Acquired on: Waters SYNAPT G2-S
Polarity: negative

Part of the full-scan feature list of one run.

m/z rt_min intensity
253.144 6.52 7.9e3
329.161 6.54 5.7e4
256.155 6.54 7.1e3
376.144 6.54 6.3e3
401.182 6.56 9.6e3
337.039 6.56 8.9e3
200.129 6.58 6.4e4
305.161 6.58 1.8e4
387.203 6.59 6.5e4
383.171 6.59 3.5e4
371.135 6.59 1.6e4
317.161 6.59 1.2e4
212.129 6.59 9.1e3
355.140 6.59 6.5e3
413.219 6.59 5.9e3
227.129 6.62 7.0e3
327.218 6.64 9.5e3
183.102 6.66 1.8e4
401.218 6.66 1.3e4
415.234 6.67 2.4e4
431.136 6.67 1.8e4
201.113 6.67 9.4e3
244.156 6.69 4.0e4
254.140 6.69 1.3e4
353.034 6.69 1.1e4
360.149 6.69 5.9e3
481.209 6.71 2.1e4
222.114 6.71 1.2e4
410.128 6.71 1.0e4
197.155 6.73 5.9e3
212.129 6.73 5.8e3
316.123 6.74 7.5e4
295.167 6.74 9.6e3
224.129 6.74 8.1e3
401.219 6.76 2.1e4
415.197 6.76 1.2e4
351.149 6.76 7.0e3
317.161 6.78 2.3e4
553.340 6.78 1.7e4
275.026 6.81 7.4e4
